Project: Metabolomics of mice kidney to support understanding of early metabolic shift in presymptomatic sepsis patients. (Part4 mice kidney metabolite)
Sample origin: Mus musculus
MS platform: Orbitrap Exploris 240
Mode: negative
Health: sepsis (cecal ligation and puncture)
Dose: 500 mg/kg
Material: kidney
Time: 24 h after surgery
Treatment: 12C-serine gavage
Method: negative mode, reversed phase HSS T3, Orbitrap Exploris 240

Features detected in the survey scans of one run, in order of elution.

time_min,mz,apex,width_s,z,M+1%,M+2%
8.48,240.872,1.3e5,51,-,-,-
8.49,192.993,3.1e5,55,-,-,-
8.49,178.978,1.3e5,58,-,-,-
8.49,216.864,1.1e5,43,-,-,-
8.49,223.900,9.8e4,5,-,-,-
8.50,205.840,3.2e5,51,-,-,-
8.50,333.135,2.8e5,3,-,-,-
8.50,387.287,1.6e5,3,-,-,-
8.50,243.890,1.6e5,60,-,-,-
8.50,350.125,1.4e5,3,-,-,-
8.50,401.123,1.2e5,3,-,-,-
8.50,233.861,9.9e4,57,-,-,-
8.50,281.902,8.0e4,51,-,-,-
8.50,237.873,7.1e4,38,-,-,-
8.50,125.899,6.9e4,45,-,-,-
8.50,453.786,5.9e4,45,-,-,-
8.51,238.875,3.2e5,54,-,-,-
8.51,163.847,1.5e5,53,-,-,-
8.51,219.863,1.4e5,51,-,-,-
8.51,174.926,7.7e4,64,-,-,-
8.52,201.889,3.9e5,55,-,-,-
8.52,157.900,3.1e5,57,-,-,-
8.52,212.911,2.2e5,51,-,-,-
8.52,228.846,2.0e5,49,-,-,-
8.52,183.856,1.6e5,54,-,-,-
8.52,121.905,1.5e5,37,-,-,-
8.52,241.914,1.4e5,61,-,-,-
8.52,225.799,9.0e4,18,-,-,-
8.52,147.947,8.7e4,71,-,-,-
8.52,494.790,8.4e4,34,-,-,-
8.52,229.862,8.0e4,8,-,-,-
8.52,517.968,7.9e4,3,-,-,-
8.52,197.924,7.9e4,12,-,-,-
8.52,143.914,6.8e4,45,-,-,-
8.53,158.908,2.0e5,57,-,-,-
8.53,223.901,1.1e5,5,-,-,-
8.53,242.887,9.9e4,55,-,-,-
8.53,176.909,6.4e4,54,-,-,-
8.53,163.978,5.6e4,19,-,-,-
8.54,233.930,1.7e5,65,-,-,-
8.54,656.715,8.2e4,59,-,-,-
8.54,511.793,7.0e4,21,-,-,-
8.54,302.912,6.3e4,43,-,-,-
8.56,365.140,1.8e5,5,-,-,-
8.56,433.128,6.7e4,6,-,-,-
8.57,252.916,1.9e5,55,-,-,-
8.58,203.886,2.4e5,56,-,-,-
8.58,279.905,2.0e5,55,-,-,-
8.58,242.944,1.9e5,74,-,-,-
8.58,307.856,1.8e5,71,-,-,-
8.58,136.892,7.3e4,64,-,-,-
8.58,228.908,7.2e4,51,-,-,-
8.58,283.856,7.0e4,20,-,-,-
8.58,465.787,6.5e4,39,-,-,-
8.59,101.941,3.9e5,66,-,-,-
8.59,223.901,1.1e5,5,-,-,-
8.59,191.860,6.9e4,51,-,-,-
8.59,165.844,6.0e4,39,-,-,-
8.59,511.828,5.8e4,33,-,-,-
8.60,238.937,1.5e5,53,-,-,-
8.60,122.894,9.9e4,54,-,-,-
8.60,184.856,8.9e4,52,-,-,-
8.60,235.827,8.1e4,22,-,-,-
8.62,129.867,1.5e5,52,-,-,-
8.62,160.842,1.2e5,56,-,-,-
8.62,233.155,7.1e4,4,-,-,-
8.64,148.879,3.9e5,54,-,-,-
8.65,180.973,3.3e5,117,-,-,-
8.65,226.892,2.0e5,51,-,-,-
8.65,326.830,1.7e5,56,-,-,-
8.65,378.918,1.2e5,70,-,-,-
8.65,388.874,1.2e5,54,-,-,-
8.65,521.774,9.8e4,61,-,-,-
8.65,213.873,9.7e4,15,-,-,-
8.65,185.845,7.7e4,39,-,-,-
8.65,525.808,7.2e4,47,-,-,-
8.67,456.861,1.2e5,66,-,-,-
8.67,219.951,1.1e5,17,-,-,-
8.67,131.952,1.0e5,54,-,-,-
8.67,439.888,6.7e4,74,-,-,-
8.68,186.904,2.4e5,62,-,-,-
8.68,163.897,1.8e5,61,-,-,-
8.68,371.901,1.2e5,70,-,-,-
8.68,223.901,9.6e4,7,-,-,-
8.68,259.872,8.4e4,35,-,-,-
8.68,226.900,7.4e4,55,-,-,-
8.68,136.902,6.0e4,45,-,-,-
8.69,142.914,4.4e5,62,-,-,-
8.69,119.908,4.2e5,62,-,-,-
8.69,200.859,2.5e5,36,-,-,-
8.69,313.238,2.2e5,3,-,-,-
8.69,458.161,1.2e5,3,-,-,-
8.69,209.834,1.2e5,49,-,-,-
8.69,201.867,1.0e5,18,-,-,-
8.69,312.836,9.7e4,9,-,-,-
8.69,448.132,8.4e4,3,-,-,-
8.69,193.857,7.0e4,39,-,-,-
8.69,165.894,6.3e4,13,-,-,-
8.70,289.934,2.4e5,58,-,-,-
8.70,133.907,1.6e5,55,-,-,-
8.70,143.935,1.6e5,63,-,-,-
8.70,222.950,9.1e4,57,-,-,-
8.71,183.848,1.1e5,51,-,-,-
8.71,189.932,7.6e4,76,-,-,-
8.71,146.935,5.9e4,56,-,-,-
8.72,247.902,9.1e4,41,-,-,-
8.73,213.915,3.7e5,60,-,-,-
8.73,123.902,1.9e5,57,-,-,-
8.73,159.897,1.4e5,57,-,-,-
8.73,349.836,8.5e4,55,-,-,-
8.73,219.952,8.0e4,4,-,-,-
8.73,229.874,7.6e4,62,-,-,-
8.73,601.762,5.8e4,71,-,-,-
8.74,320.886,2.4e5,70,-,-,-
8.74,293.885,1.1e5,47,-,-,-
8.74,123.878,9.2e4,49,-,-,-
8.74,197.890,7.3e4,61,-,-,-
8.74,146.931,6.5e4,58,-,-,-
8.75,234.924,4.3e5,60,-,-,-
8.75,248.904,2.7e5,56,-,-,-
8.75,303.913,1.4e5,57,-,-,-
8.75,226.966,8.1e4,83,-,-,-
8.75,245.887,6.6e4,58,-,-,-
8.78,388.155,1.8e5,3,-,-,-
8.79,300.920,9.7e4,9,-,-,-
8.79,692.203,9.2e4,6,-,-,-
8.79,683.255,9.0e4,5,-,-,-
8.80,579.218,2.8e5,5,1,41,-
8.80,693.210,2.6e5,5,-,-,-
8.80,609.251,2.1e5,5,-,-,-
8.80,527.275,1.9e5,5,-,-,-
8.80,620.222,1.7e5,5,1,31,-
8.80,647.205,1.3e5,5,-,-,-
8.80,390.906,1.3e5,8,-,-,-
8.80,560.181,1.3e5,5,-,-,-
8.80,113.989,1.3e5,6,-,-,-
8.80,725.148,1.3e5,5,3,166,-
8.80,574.144,1.2e5,4,-,-,-
8.80,935.510,1.1e5,3,1,70,-
8.80,229.937,1.1e5,4,-,-,-
8.80,715.200,1.1e5,5,-,-,-
8.80,687.193,1.1e5,4,-,-,-
8.80,136.863,8.2e4,5,-,-,-
8.80,611.156,7.7e4,4,-,-,-
8.80,248.922,7.7e4,5,-,-,-
8.80,101.981,6.8e4,7,-,-,-
8.80,793.135,6.8e4,5,-,-,-
8.81,410.299,3.8e5,3,-,-,-
8.81,456.304,3.4e5,3,-,-,-
8.81,913.587,3.4e5,3,1,37,-
8.81,102.949,3.4e5,694,-,-,-
8.81,496.284,3.4e5,3,-,-,-
8.81,494.228,3.3e5,5,1,46,-
8.81,565.239,3.0e5,4,1,37,-
8.81,421.226,2.8e5,5,-,-,-
8.81,132.868,2.7e5,5,-,-,-
8.81,906.541,2.5e5,2,-,-,-
8.81,203.087,2.3e5,3,-,-,-
8.81,737.497,2.2e5,3,-,-,-
8.81,523.289,2.2e5,3,1,52,-
8.81,91.626,2.1e5,3,-,-,-
8.81,469.264,2.1e5,4,-,-,-
8.81,110.976,1.8e5,4,-,-,-
8.81,709.466,1.8e5,3,-,-,-
8.81,403.953,1.8e5,7,-,-,-
8.81,188.942,1.4e5,7,-,-,-
8.81,945.522,1.4e5,3,-,-,-
8.81,572.147,1.3e5,5,-,-,-
8.81,157.931,1.3e5,7,-,-,-
8.81,131.944,1.3e5,5,-,-,-
8.81,93.957,1.2e5,3,-,-,-
8.81,557.198,1.2e5,3,-,-,-
8.81,833.539,1.2e5,3,-,-,-
8.81,948.484,1.2e5,3,-,-,-
8.81,703.166,1.1e5,4,-,-,-
8.81,509.236,1.0e5,4,-,-,-
8.81,551.197,1.0e5,3,-,-,-
8.81,495.266,1.0e5,3,-,-,-
8.81,534.175,9.2e4,4,-,-,-
8.81,185.947,8.8e4,7,-,-,-
8.81,102.828,8.4e4,3,-,-,-
8.81,532.202,8.2e4,3,-,-,-
8.81,203.074,7.9e4,7,-,-,-
8.81,175.942,7.0e4,6,-,-,-
8.81,615.194,7.0e4,5,-,-,-
8.82,657.161,2.6e5,5,1,38,40
8.82,134.865,2.3e5,4,-,-,-
8.82,530.204,2.3e5,5,-,-,-
8.82,455.188,2.0e5,3,-,-,-
8.82,118.993,1.9e5,9,-,-,-
8.82,598.239,1.9e5,3,-,-,-
8.82,265.148,1.4e5,5,-,-,-
8.82,501.202,1.2e5,4,-,-,-
8.82,376.891,9.6e4,6,-,-,-
8.82,293.178,8.9e4,3,-,-,-
8.82,146.966,8.4e4,12,-,-,-
8.82,695.212,8.4e4,5,-,-,-
8.82,555.239,8.3e4,5,-,-,-
8.82,217.953,8.2e4,5,-,-,-
8.82,556.202,6.8e4,3,-,-,-
8.82,208.921,6.5e4,4,-,-,-
8.83,624.215,2.3e5,6,-,-,-
8.83,553.211,2.3e5,5,-,-,-
8.83,694.213,1.1e5,6,-,-,-
8.83,561.174,9.8e4,6,-,-,-
8.83,705.167,6.1e4,4,-,-,-
8.84,559.177,2.7e5,6,-,-,-
8.84,615.268,2.2e5,6,1,34,-
8.84,377.162,1.6e5,3,-,-,-
8.84,445.149,1.6e5,3,-,-,-
8.84,393.249,1.2e5,3,-,-,-
8.84,677.238,1.1e5,5,-,-,-
8.84,362.875,1.0e5,7,-,-,-
8.85,115.921,3.4e5,25,-,-,-
8.85,569.206,1.5e5,3,-,-,-
8.85,300.067,1.4e5,3,-,-,-
8.85,255.929,1.3e5,14,-,-,-
8.85,446.162,1.3e5,3,1,35,-
8.86,436.132,9.5e4,3,-,-,-
8.86,219.951,8.5e4,3,-,-,-
8.91,279.164,5.6e4,3,-,-,-
8.93,447.144,1.1e5,7,-,-,-
8.94,379.156,3.3e5,7,1,22,-
8.94,544.998,1.6e5,4,1,42,33
8.94,511.962,1.1e5,3,-,-,-
8.94,530.024,1.1e5,4,-,-,-
8.94,225.799,1.0e5,10,-,-,-
8.94,600.007,8.9e4,3,-,-,-
8.94,513.960,8.3e4,3,-,-,-
8.94,525.987,7.5e4,3,-,-,-
8.94,518.040,5.7e4,3,-,-,-
8.95,123.902,1.9e5,10,-,-,-
8.95,457.099,9.7e4,6,-,-,-
8.95,223.901,9.5e4,7,-,-,-
8.95,396.146,9.0e4,7,-,-,-
8.95,525.087,8.0e4,7,-,-,-
8.95,283.856,6.4e4,12,-,-,-
8.95,661.061,5.9e4,6,-,-,-
8.97,593.074,6.1e4,7,-,-,-
9.00,223.901,1.1e5,3,-,-,-
9.05,421.188,8.8e4,3,-,-,-
9.06,408.101,1.8e5,4,-,-,-
9.06,418.129,1.6e5,3,-,-,-
9.06,398.072,1.1e5,4,-,-,-
9.06,400.069,8.5e4,3,-,-,-
9.08,393.249,4.3e5,5,1,21,-
9.08,495.115,2.6e5,4,1,23,33
9.08,459.138,2.0e5,5,1,31,-
9.08,482.138,1.1e5,5,-,-,-
9.08,550.125,6.3e4,5,-,-,-
9.08,508.085,5.8e4,5,-,-,-
9.09,514.148,1.5e5,5,-,-,-
9.10,134.895,2.3e5,27,-,-,-
9.10,114.949,5.6e4,28,-,-,-
9.14,542.249,1.6e5,3,-,-,-
9.15,443.332,3.6e5,3,1,24,-
9.15,532.220,1.6e5,4,1,30,-
9.15,522.192,7.7e4,4,-,-,-
9.16,557.202,1.2e5,3,-,-,-
9.17,489.214,1.8e5,5,1,25,-
9.17,506.204,9.7e4,3,-,-,-
9.20,411.881,5.9e4,14,-,-,-
9.25,101.941,4.0e5,26,-,-,-
9.26,430.130,1.5e5,3,-,-,-
9.26,413.194,6.1e4,5,-,-,-
9.27,408.101,3.5e5,4,1,18,29
9.27,421.078,1.5e5,4,-,-,-
9.27,418.130,1.1e5,4,-,-,-
9.27,373.204,1.0e5,4,-,-,-
9.27,520.162,9.7e4,5,-,-,-
9.27,510.132,9.4e4,3,-,-,-
9.27,480.103,7.9e4,5,-,-,-
9.27,709.991,7.3e4,4,-,-,-
9.27,402.066,6.1e4,3,-,-,-
9.27,436.046,6.0e4,3,-,-,-
9.31,250.145,9.1e4,3,-,-,-
9.32,371.291,8.8e4,4,-,-,-
9.33,485.279,4.0e5,5,1,29,-
9.40,361.167,8.5e4,3,-,-,-
9.41,529.305,3.0e5,4,1,25,-
9.41,544.268,1.1e5,3,-,-,-
9.41,539.102,8.9e4,7,-,-,-
9.42,607.090,8.3e4,8,-,-,-
9.42,492.195,6.2e4,12,-,-,-
9.43,393.172,3.0e5,9,1,31,-
9.43,461.159,1.3e5,7,-,-,-
9.43,219.952,1.3e5,38,-,-,-
9.43,410.162,9.5e4,7,-,-,-
9.43,529.147,6.8e4,7,-,-,-
9.43,675.077,6.7e4,6,-,-,-
9.44,471.115,1.0e5,7,-,-,-
9.44,115.903,6.0e4,174,-,-,-
9.44,425.170,5.7e4,38,-,-,-
9.47,484.163,7.3e4,7,-,-,-
9.48,573.332,1.9e5,4,1,37,-
9.48,128.878,7.3e4,47,-,-,-
9.49,482.166,8.9e4,11,-,-,-
9.51,223.902,1.2e5,42,-,-,-
9.53,617.358,1.5e5,4,1,28,-
9.54,153.900,5.7e4,28,-,-,-
9.55,462.878,9.0e4,26,-,-,-
9.58,661.384,6.9e4,3,-,-,-
9.61,115.921,3.6e5,65,-,-,-
9.66,219.952,1.1e5,16,-,-,-
9.75,223.901,1.0e5,7,-,-,-
9.94,121.905,1.5e5,257,-,-,-
9.94,230.869,5.7e4,46,-,-,-
9.97,612.331,2.7e5,4,1,31,-
9.99,606.039,4.1e5,4,1,55,36
9.99,115.921,2.5e5,3,-,-,-
9.99,596.010,2.5e5,4,1,52,56
9.99,475.175,6.3e4,7,-,-,-
10.00,223.902,1.4e5,22,-,-,-
10.00,407.187,1.4e5,7,-,-,-
10.03,588.331,2.2e5,4,1,32,-
10.04,564.331,3.3e5,5,1,32,-
10.04,175.962,6.9e4,32,-,-,-
10.05,500.278,1.2e5,4,-,-,-
10.05,318.069,1.1e5,3,-,-,-
10.05,299.096,9.0e4,4,-,-,-
10.06,341.076,1.9e5,4,-,-,-
10.06,390.098,7.3e4,4,-,-,-
10.19,223.901,1.2e5,5,-,-,-
10.23,381.232,3.3e5,4,1,22,-
10.29,223.901,9.8e4,5,-,-,-
10.43,425.258,1.7e5,5,-,-,-
10.43,223.901,1.2e5,11,-,-,-
10.53,223.901,1.2e5,9,-,-,-
10.53,686.752,5.9e4,71,-,-,-
10.57,469.284,1.2e5,5,1,27,-
10.57,462.878,9.0e4,25,-,-,-
10.65,426.103,7.0e4,6,-,-,-
10.71,513.310,6.8e4,5,-,-,-
10.72,223.902,1.2e5,11,-,-,-
10.74,473.836,5.6e4,92,-,-,-
10.75,223.901,1.1e5,7,-,-,-
10.76,304.915,6.3e4,34,-,-,-
10.77,115.921,3.7e5,76,-,-,-
10.77,321.211,6.7e4,4,-,-,-
10.77,230.869,6.2e4,30,-,-,-
10.85,235.858,6.8e4,81,-,-,-
10.94,199.851,1.0e5,7,-,-,-
11.07,219.951,1.5e5,103,-,-,-
11.28,201.859,1.0e5,7,-,-,-
11.29,212.921,6.2e4,7,-,-,-
11.34,223.902,1.3e5,41,-,-,-
11.42,462.878,9.0e4,15,-,-,-
11.44,115.921,2.4e5,10,-,-,-
11.49,115.921,2.8e5,10,-,-,-
11.54,219.951,1.3e5,4,-,-,-
11.60,223.902,1.5e5,38,-,-,-
11.76,670.029,7.0e4,5,1,47,63
11.77,680.058,1.0e5,6,1,64,33
11.92,219.951,1.3e5,34,-,-,-
11.94,115.921,3.6e5,59,-,-,-
11.94,374.132,6.0e4,7,-,-,-
11.94,230.869,5.8e4,39,-,-,-
12.02,462.878,6.3e4,37,-,-,-
12.05,356.130,8.6e4,5,-,-,-
12.21,123.902,2.5e5,351,-,-,-
12.21,223.902,1.3e5,20,-,-,-
12.26,322.888,5.6e4,32,-,-,-
12.42,223.902,1.2e5,16,-,-,-
12.42,464.164,8.1e4,7,-,-,-
12.42,474.192,7.2e4,10,-,-,-
12.44,119.908,4.1e5,14,-,-,-
12.44,201.859,1.0e5,4,-,-,-
12.44,230.869,6.2e4,5,-,-,-
12.60,171.932,6.0e4,28,-,-,-
12.67,223.902,1.2e5,16,-,-,-
12.89,462.878,6.9e4,11,-,-,-
12.94,115.921,3.5e5,28,-,-,-
12.97,175.962,5.8e4,16,-,-,-
13.01,766.053,5.7e4,5,-,-,-
13.02,454.135,4.0e5,6,1,22,61
13.02,464.164,3.2e5,7,1,23,33
13.02,477.141,1.3e5,7,1,29,38
13.02,474.192,1.2e5,8,1,27,-
13.02,536.166,6.4e4,7,-,-,-
13.03,487.170,7.6e4,8,-,-,-
13.04,219.951,1.2e5,63,-,-,-
13.08,223.902,1.3e5,29,-,-,-
13.23,219.951,1.1e5,11,-,-,-
13.27,115.921,3.0e5,30,-,-,-
13.43,119.908,3.4e5,6,-,-,-
13.45,223.902,1.2e5,13,-,-,-
13.46,462.878,7.2e4,28,-,-,-
13.59,223.901,1.2e5,8,-,-,-
13.61,115.921,2.9e5,8,-,-,-
13.71,223.901,1.4e5,11,-,-,-
13.72,251.915,6.0e4,5,-,-,-
13.73,175.962,6.7e4,28,-,-,-
14.07,223.902,1.2e5,18,-,-,-
14.11,119.908,4.5e5,43,-,-,-
14.11,115.921,3.5e5,27,-,-,-
14.19,223.901,1.2e5,14,-,-,-
14.34,115.921,2.9e5,12,-,-,-
14.36,223.902,1.0e5,7,-,-,-
14.41,475.196,8.4e4,11,-,-,-
14.41,465.166,5.9e4,14,-,-,-
